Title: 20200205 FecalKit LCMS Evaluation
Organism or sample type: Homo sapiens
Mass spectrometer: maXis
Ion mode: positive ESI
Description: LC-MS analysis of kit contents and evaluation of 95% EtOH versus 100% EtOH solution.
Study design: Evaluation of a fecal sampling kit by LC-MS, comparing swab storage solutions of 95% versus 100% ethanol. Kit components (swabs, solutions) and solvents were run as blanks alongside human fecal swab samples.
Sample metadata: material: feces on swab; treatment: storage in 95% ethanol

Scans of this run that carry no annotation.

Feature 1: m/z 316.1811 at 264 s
316.1783 100
83.0555 15
256.0635 10
297.2589 9
163.0181 9
181.0754 8
232.2063 8
161.0411 8
296.2165 8
259.1133 7
170.0097 7
188.0855 7
268.1168 7
123.0216 7
283.0730 7
283.1098 7
175.0576 6
155.9955 6
296.1365 6
108.0544 5
125.0002 5
170.0623 5
191.0894 5
210.0602 5
227.0770 5
245.1039 5
131.0244 5
188.0335 5

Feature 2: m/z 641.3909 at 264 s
349.2029 100
206.1009 59
180.0826 52
224.1116 52
350.2088 37
164.0840 32
207.1045 19
225.1135 14
222.0998 13
289.1802 11
303.1578 11
146.0743 9
132.0786 7
637.3193 7
639.3765 7
503.1385 6
367.2124 6
166.0667 6
498.2313 6
347.1881 6
206.0585 5
339.1815 5
426.1200 5
300.1969 5
201.0570 5
285.1086 5
196.0871 5
306.1813 5

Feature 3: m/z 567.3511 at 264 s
180.0833 100
305.1745 29
567.3461 11
181.0856 8
490.3432 6
138.0659 6
306.1814 5
388.2295 5
565.3630 4
565.2459 4
142.9219 4
260.1937 4
279.1941 4
508.1687 4
142.0540 3
101.0490 3
307.1825 3
563.2968 3
84.0166 3
311.1502 3
528.3063 3
271.1286 3
564.2173 3
550.2501 3
337.1544 3
231.1099 3
345.1719 3
451.0582 3

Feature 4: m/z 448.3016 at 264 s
448.3042 100
429.2956 41
309.2488 40
131.0603 38
180.0808 23
199.1305 22
293.1729 22
141.0495 21
446.2455 17
159.0958 16
446.1975 16
129.0470 15
145.0809 15
245.1420 14
372.2981 14
355.2528 14
430.2920 14
109.0329 13
167.0863 13
293.1358 13
431.2804 13
105.0456 13
218.1289 13
173.1099 12
375.2552 12
432.3280 12
163.1345 12
428.2783 12

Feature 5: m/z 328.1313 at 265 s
328.1317 100
298.1207 82
268.1073 67
208.0834 23
299.1217 19
238.0946 17
209.0872 16
245.1013 14
193.0604 12
201.0733 11
216.0923 11
186.0457 9
221.0874 9
215.0887 8
293.1926 8
259.1081 7
261.3279 7
275.1152 7
232.1687 7
239.1041 7
231.0795 7
239.1634 7
269.1194 7
268.0637 6
248.0930 6
203.0736 5
203.0855 5
277.1970 5

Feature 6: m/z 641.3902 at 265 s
349.2019 100
224.1137 44
206.1006 43
180.0819 25
164.0871 20
350.2053 19
166.0638 7
222.0960 6
347.1432 5
347.1842 5
351.2118 5
331.1894 4
289.1775 4
126.0668 4
224.0783 4
580.3188 4
382.2208 4
312.0883 3
208.0121 3
187.0730 3
305.1761 3
208.1016 3
623.4408 3
631.0815 3
165.0901 3
166.1479 3
201.1214 3
167.0706 3

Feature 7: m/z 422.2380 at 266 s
130.0404 100
293.1749 68
180.0832 27
168.0819 18
385.3031 15
294.1776 11
305.1757 9
131.0432 8
403.3165 4
181.0853 3
386.3057 3
275.1595 3
169.0837 3
422.2327 2
145.0776 2

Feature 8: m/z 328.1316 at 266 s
328.1306 100
298.1195 79
268.1065 44
238.0945 17
208.0827 8
269.1100 8
202.0845 6
194.0652 5
299.1248 5
245.1067 4
209.0883 4
275.1189 4
221.0755 3
215.0878 3
195.0720 3
262.1030 3
246.1046 3
200.0633 3
187.0574 3
206.0305 3
228.0935 3
192.0539 2
210.0951 2
259.0995 2
239.1069 2
187.1338 2
303.1689 2
291.1849 2

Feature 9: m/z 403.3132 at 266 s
385.3040 100
401.3523 71
403.3132 39
367.2934 24
386.3075 22
180.0831 13
227.1644 10
201.1480 10
253.1812 9
171.0967 9
349.2818 9
145.0778 9
148.0896 8
239.1663 8
293.1751 8
213.1476 8
368.3008 7
129.0662 7
147.0922 6
161.1119 5
197.1115 5
183.0971 5
199.1349 5
323.2626 5
109.0713 5
241.1770 5
267.1993 5
159.0952 5

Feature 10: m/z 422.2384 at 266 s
130.0406 100
293.1750 65
180.0818 24
385.3032 24
168.0807 21
294.1789 12
131.0434 11
403.3146 8
305.1755 8
386.3070 7
129.0663 4
181.0854 3
404.3196 3
367.2910 3
150.0685 3
349.2795 2
422.2442 2

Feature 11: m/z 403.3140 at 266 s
385.3035 100
401.3559 35
403.3139 29
386.3062 22
367.2903 16
213.1464 11
129.0667 10
145.0782 9
180.0831 9
227.1626 8
349.2769 8
253.1819 7
199.1290 7
161.1101 7
147.0923 6
119.0623 6
171.0966 6
400.3513 6
185.1137 5
187.1281 5
323.2607 5
157.0800 5
239.1671 5
173.1137 5
281.2123 4
368.2974 4
135.0925 4
95.0542 4

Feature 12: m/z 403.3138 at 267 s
385.3041 100
401.3540 40
403.3156 36
386.3073 31
367.2924 20
180.0839 10
159.0938 10
129.0667 8
253.1815 8
161.1114 8
349.2819 7
293.1751 6
213.1457 6
135.0916 5
168.0786 5
368.2971 5
239.1640 5
227.1608 5
171.0959 5
241.1791 4
133.0771 4
147.0924 4
257.1755 4
400.3492 4
215.1627 4
187.1296 4
281.2102 4
387.3070 4

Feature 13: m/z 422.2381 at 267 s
130.0405 100
293.1743 49
180.0832 23
168.0815 20
385.3038 20
131.0441 11
403.3135 9
294.1770 6
386.3047 5
147.0931 5
199.1296 4
145.0782 3
150.0666 3
367.2906 3
129.0690 3
306.1742 3
387.3093 3
187.1320 3
305.1772 2
213.1498 2
255.1953 2

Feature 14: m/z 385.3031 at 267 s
385.3016 100
145.0776 17
133.0768 17
367.2956 12
113.0689 11
383.2501 10
147.0940 9
107.0578 9
149.1099 9
383.1814 9
281.2171 9
201.1471 9
323.2665 9
168.0823 9
368.2912 7
161.1105 7
241.1815 7
159.0989 7
175.1298 7
349.2726 7
187.1247 6
213.1124 6
183.0988 6
135.0888 6
200.1357 6
267.1917 6
157.0827 6
225.1460 6

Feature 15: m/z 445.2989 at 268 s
445.2994 100
429.2890 5
153.0759 4
407.2749 4
425.2847 4
181.0774 3
180.0826 3
411.2817 3
287.1858 2
309.2101 2
427.2779 2
175.1260 2
293.1963 2
271.1519 2
426.2939 2
411.2188 2
119.0603 2
309.2502 2
443.3034 2
385.3085 1
428.2773 1
443.2821 1
95.0561 1
171.0991 1
295.2203 1
409.2823 1
430.2944 1
443.2220 1

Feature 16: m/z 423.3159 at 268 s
405.3069 100
423.3167 62
406.3080 21
387.2935 21
299.1270 19
157.0750 18
131.0923 16
257.1728 12
114.0645 12
293.1715 8
229.1784 8
385.3037 6
130.0412 6
180.0833 5
239.1024 5
121.0773 5
237.1475 5
421.2544 5
115.0598 4
281.1164 4
240.2166 4
230.1853 4
258.1774 4
123.0919 4
247.1911 3
107.0217 3
159.0714 3
201.1460 3

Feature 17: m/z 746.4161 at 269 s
180.0820 100
454.2318 51
456.2434 42
329.1386 34
303.1585 28
330.1464 19
305.1765 18
331.1547 18
455.2367 17
181.0836 16
304.1604 12
457.2487 12
746.4096 10
621.3223 8
445.2997 7
453.2390 6
622.3220 6
306.1794 5
272.1306 5
328.1528 5
441.2505 5
617.3350 4
332.1560 4
215.1639 4
150.0341 4
257.1141 4
152.0428 4
164.0501 4

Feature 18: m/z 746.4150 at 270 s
180.0819 100
454.2291 77
456.2448 38
303.1580 36
329.1401 25
331.1566 23
305.1746 19
746.4128 16
330.1450 16
457.2481 14
181.0856 13
455.2290 12
304.1586 10
621.3231 8
445.2905 7
164.0491 6
458.2612 6
453.2463 6
202.0659 5
743.8342 5
166.0658 5
126.0687 5
333.1543 5
621.3722 4
148.0507 4
289.2475 4
147.0418 4
95.0567 4

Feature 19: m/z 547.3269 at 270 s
422.2372 100
547.3270 91
255.1352 65
423.2422 25
545.3349 13
299.1690 11
256.1384 9
362.2115 8
424.2449 8
545.2308 8
300.1694 7
320.1628 6
213.0836 6
240.1099 6
421.2237 5
257.1448 5
333.1711 5
334.1871 5
133.0775 4
166.0694 4
180.0828 4
304.1320 4
545.1925 4
301.1791 4
347.1933 4
348.1939 4
529.3203 4
201.0778 4

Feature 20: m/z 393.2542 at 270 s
393.2530 100
180.0833 17
355.2516 9
391.2799 7
391.2383 6
333.2283 6
166.0618 6
391.2144 6
161.1084 5
149.1083 5
218.0502 4
145.0783 3
334.2261 3
348.9963 3
373.2639 3
168.0843 3
326.1329 3
179.0340 3
235.0418 3
273.2108 3
293.2183 3
374.2738 3
356.2576 3
197.1107 3
185.1156 3
308.1196 3
355.2175 3
301.2045 3

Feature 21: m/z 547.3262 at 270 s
547.3274 100
422.2374 59
255.1346 29
423.2422 15
545.3199 5
271.1278 4
256.1385 3
257.1493 3
362.2148 3
300.1739 3
424.2476 3
293.1729 3
240.1112 3
197.0893 3
348.1952 2
319.1551 2
299.1644 2
350.2128 2
320.1593 2
545.3937 2
122.0723 2
180.0818 2
303.1583 2
301.1806 2
166.0671 1
339.2543 1
290.1110 1
544.3556 1

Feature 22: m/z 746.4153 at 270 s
180.0827 100
456.2450 28
454.2307 26
329.1401 23
303.1605 20
330.1476 17
458.2576 16
455.2306 15
331.1533 12
166.0642 11
305.1761 9
181.0866 6
453.2520 5
457.2592 5
743.3462 5
317.1459 5
154.0623 5
597.3480 5
459.2593 4
560.5799 4
150.0343 4
168.0802 4
743.3910 4
521.1953 3
730.6223 3
163.0712 3
621.3294 3
180.1703 3

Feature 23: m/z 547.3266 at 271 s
547.3251 100
422.2375 67
255.1350 28
423.2401 18
545.3394 9
334.1805 5
362.2117 5
256.1363 5
257.1477 4
424.2459 4
300.1712 4
240.1101 3
271.1299 3
305.1754 3
197.0928 3
421.2254 3
243.1392 3
319.1567 3
180.0830 3
348.1981 2
333.1721 2
212.1114 2
227.1353 2
420.2208 2
335.1812 2
545.2659 2
404.2318 2
303.1603 2

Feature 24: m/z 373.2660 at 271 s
355.2547 100
373.2663 36
356.2570 31
239.1633 12
199.1295 9
145.0782 8
213.1469 7
245.1396 7
337.2387 6
227.1626 5
171.0956 4
185.1137 4
255.1928 4
319.2329 4
147.0933 4
159.0953 4
133.0785 4
357.2599 4
121.0768 3
254.1904 3
119.0591 3
209.1136 3
157.0810 3
211.1288 3
107.0592 3
285.1731 3
131.0617 3
338.2417 2

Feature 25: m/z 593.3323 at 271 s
299.1635 100
347.1513 81
180.0822 70
259.1665 46
470.2584 36
300.1693 36
136.0885 23
424.2534 23
345.1714 22
348.1544 20
468.2461 20
593.3293 17
181.0846 13
301.1679 10
471.2669 9
260.1738 9
305.1789 8
425.2581 8
303.1591 7
285.1446 7
225.1227 7
134.0701 6
591.3408 5
168.0430 4
349.1541 4
124.0503 4
286.1496 4
469.2463 4

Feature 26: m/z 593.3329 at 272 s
347.1507 100
299.1631 99
180.0819 98
259.1667 51
300.1676 35
424.2535 32
470.2601 30
468.2435 29
136.0888 25
345.1700 22
593.3292 18
348.1548 16
305.1764 14
346.1752 11
303.1613 9
469.2484 9
301.1427 9
425.2530 9
301.1721 7
285.1443 7
124.0504 7
260.1687 6
166.0643 6
240.1453 6
126.0669 5
591.3497 5
591.3121 5
120.0536 5

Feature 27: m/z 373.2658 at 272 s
355.2540 100
373.2648 50
356.2588 25
245.1392 9
159.0937 7
337.2431 7
145.0770 7
254.1887 6
239.1658 5
357.2631 5
227.1641 5
213.1454 5
319.2322 4
133.0770 4
199.1283 4
185.1140 4
211.1298 4
171.0967 4
247.1547 3
147.0939 3
173.1142 3
259.1557 3
168.0791 2
163.0631 2
293.1740 2
161.1096 2
149.1099 2
157.0781 2

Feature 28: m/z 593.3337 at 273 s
180.0822 100
299.1638 59
347.1496 41
345.1727 29
301.1437 26
470.2592 25
593.3321 20
259.1659 20
303.1585 17
424.2503 16
305.1739 16
468.2439 15
136.0882 14
348.1532 13
166.0634 10
302.1490 9
300.1661 9
471.2666 7
239.1428 7
181.0855 6
225.1211 6
260.1703 6
285.1472 5
591.3121 4
188.0832 3
299.1300 3
590.3599 3
469.2540 3

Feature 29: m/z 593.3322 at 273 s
180.0820 100
347.1506 29
301.1435 27
470.2593 24
345.1690 21
299.1644 17
305.1769 17
259.1672 10
593.3291 10
424.2521 9
181.0834 8
303.1614 8
471.2621 7
591.3273 7
285.1469 7
166.0634 6
302.1446 5
348.1526 5
272.1434 4
300.1641 4
344.1594 4
136.0894 3
252.1146 3
590.3289 3
468.2522 3
573.2845 2
212.1116 2
346.1779 2

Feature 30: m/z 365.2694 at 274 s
365.2706 100
240.2166 13
126.0277 13
262.2036 13
307.2621 12
363.3009 11
120.0654 6
363.2053 5
308.2601 4
273.1726 3
107.0574 3
150.0643 3
246.1396 2
165.0753 2
327.2300 2
277.1586 2
284.2323 2
79.0228 2
243.2012 2
345.6724 2
225.1137 2
275.1866 2
168.0509 2
186.0418 2
333.1700 2
81.0466 2
83.0554 2
118.9902 2

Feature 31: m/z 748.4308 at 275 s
456.2452 100
180.0818 94
331.1547 55
457.2482 36
305.1749 21
455.2600 12
332.1563 12
748.4310 9
181.0847 7
306.1785 5
271.1312 4
333.1581 3
458.2501 3
152.0475 3
303.1582 3
164.0492 3

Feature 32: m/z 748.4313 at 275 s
456.2456 100
180.0825 81
331.1540 37
457.2498 29
305.1741 28
748.4292 12
455.2596 11
181.0853 10
332.1590 8
306.1805 7
458.2491 6
409.1535 4
444.2444 4
303.1566 3
365.2695 3
152.0475 3
271.1296 2
445.2501 2

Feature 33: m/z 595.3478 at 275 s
180.0824 100
347.1522 30
303.1591 30
305.1755 23
299.1638 21
595.3495 19
181.0868 15
259.1663 15
136.0883 8
300.1693 8
470.2589 6
468.2448 6
593.3339 6
348.1552 5
345.1712 5
304.1617 4
306.1769 3
424.2524 3
301.1416 3
124.0511 3
138.0666 3
471.2624 2
166.0645 2
260.1718 2
346.1745 2

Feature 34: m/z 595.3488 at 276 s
180.0824 100
303.1597 42
305.1750 20
595.3478 15
181.0855 12
347.1521 11
470.2621 10
304.1625 8
299.1638 8
345.1721 6
259.1669 5
306.1793 4
124.0498 3
136.0883 3
468.2477 3
471.2632 3
300.1679 3
593.3317 2

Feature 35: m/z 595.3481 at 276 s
180.0821 100
303.1590 61
595.3488 24
305.1748 23
181.0858 12
470.2600 11
304.1627 11
345.1706 5
306.1764 5
471.2620 4
124.0510 3
347.1513 3

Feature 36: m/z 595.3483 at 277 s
180.0823 100
303.1590 63
595.3482 24
305.1745 23
304.1630 14
470.2612 11
181.0855 10
306.1779 5
345.1714 5
124.0504 4
471.2610 3
138.0679 2

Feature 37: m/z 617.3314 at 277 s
617.3295 100
313.1417 52
202.0662 44
315.1539 32
325.1406 22
180.0817 10
540.0055 9
314.1416 9
227.9119 6
413.9691 5
331.9424 5
327.1593 5
293.1730 4
228.8945 4
269.9224 4
492.2394 4
326.1445 4
615.3089 4
267.9297 4
246.9071 3
329.0857 3
229.9052 3
455.9820 3
203.0677 3
248.9030 3
287.9347 3
393.9663 3
558.0212 3

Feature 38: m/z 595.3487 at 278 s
180.0823 100
303.1596 66
595.3491 28
305.1747 28
304.1627 13
470.2622 11
181.0859 10
306.1787 6
345.1711 5
471.2656 3

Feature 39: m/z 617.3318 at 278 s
617.3311 100
313.1430 43
315.1564 32
202.0654 29
325.1421 18
540.0079 13
180.0813 12
314.1435 10
477.9882 9
327.1575 9
311.9381 8
615.3153 7
267.9253 7
269.9219 6
331.9445 6
290.9116 6
558.0136 5
455.9854 5
316.1591 5
289.9274 5
393.9599 5
415.9622 5
326.1491 5
148.0504 5
351.9456 5
287.9367 5
475.9914 5
146.0345 5

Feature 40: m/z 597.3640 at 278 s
180.0825 100
305.1756 42
303.1597 27
181.0860 13
595.3495 12
597.3646 10
306.1782 8
304.1629 6
470.2613 5
345.1711 2

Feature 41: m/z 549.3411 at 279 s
180.0824 100
257.1519 47
305.1741 31
549.3431 19
134.0721 18
181.0854 10
258.1544 9
306.1783 6
547.3644 5
299.1266 4
547.3307 3
300.1718 3
242.1225 3
424.2619 3
138.0670 3
166.0669 2
121.0613 2
245.1470 2
132.0561 2
546.3448 2
124.0507 2
135.0777 2
299.1608 2

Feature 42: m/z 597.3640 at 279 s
180.0824 100
305.1754 45
597.3649 15
181.0857 13
306.1785 9
303.1594 2

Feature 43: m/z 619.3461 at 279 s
315.1575 100
619.3469 98
202.0663 68
180.0823 34
327.1579 27
316.1601 17
148.0510 17
331.1234 9
203.0699 8
349.1342 6
305.1760 6
206.0315 5
328.1601 5
181.0860 4
540.0018 3
510.2265 3
617.3340 2
317.1641 2
456.2152 2

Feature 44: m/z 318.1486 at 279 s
180.0825 100
206.0312 35
224.0438 14
181.0850 12
242.0543 6
120.0560 5
188.0204 4
207.0349 4
138.0685 4
160.0229 3
126.0684 3
121.0644 3
134.0026 2
204.0144 2
168.0820 2

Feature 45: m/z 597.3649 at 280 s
180.0827 100
305.1755 44
181.0855 27
597.3648 24
306.1785 20
126.0663 4
138.0673 4
120.0548 3
182.0878 2
162.0698 2
307.1802 2

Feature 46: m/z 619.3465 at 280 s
315.1573 100
619.3468 95
202.0659 63
180.0823 56
327.1578 28
316.1601 19
331.1233 15
148.0507 15
305.1751 10
206.0312 10
349.1341 9
203.0689 7
181.0858 6
328.1613 5
510.2229 4
367.1455 4
456.2136 3
332.1248 3
224.0437 2
350.1359 2
306.1808 2
317.1612 2
540.0046 2
385.1379 2

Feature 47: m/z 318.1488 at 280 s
180.0823 100
206.0312 34
224.0446 14
181.0857 9
204.0144 6
138.0675 5
242.0545 5
126.0657 4
188.0182 3
207.0332 3
134.0039 3
222.0272 3
121.0648 3
120.0546 2
160.0211 2
318.1490 2
305.1737 2

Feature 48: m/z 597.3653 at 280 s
180.0827 100
305.1753 41
181.0855 32
597.3646 25
306.1786 22
126.0661 5
138.0674 5
120.0548 3
162.0700 3
182.0876 3
121.0621 2
307.1806 2

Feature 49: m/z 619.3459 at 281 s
619.3469 100
315.1570 90
202.0661 58
180.0822 54
327.1579 24
316.1606 17
331.1225 13
148.0505 13
305.1755 10
349.1341 8
206.0314 8
181.0856 7
203.0690 7
510.2249 5
328.1615 4
332.1261 4
456.2112 3
367.1467 3
306.1791 3
317.1621 2
540.0042 2

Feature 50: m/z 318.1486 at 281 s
180.0826 100
206.0319 35
224.0434 17
181.0853 13
204.0151 5
188.0181 5
126.0680 5
242.0541 5
120.0549 4
138.0674 3
207.0347 3
83.0553 3
134.0025 3
160.0227 3
121.0616 3
305.1765 2
80.0183 2
222.0276 2

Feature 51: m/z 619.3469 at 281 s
619.3472 100
315.1573 54
180.0823 34
202.0659 31
327.1586 15
305.1750 10
316.1604 9
331.1226 8
148.0506 7
206.0309 5
181.0855 4
349.1338 4
203.0696 4
328.1613 3
510.2237 2
306.1783 2
456.2110 2
597.3647 2
367.1467 2
332.1276 1
317.1614 1
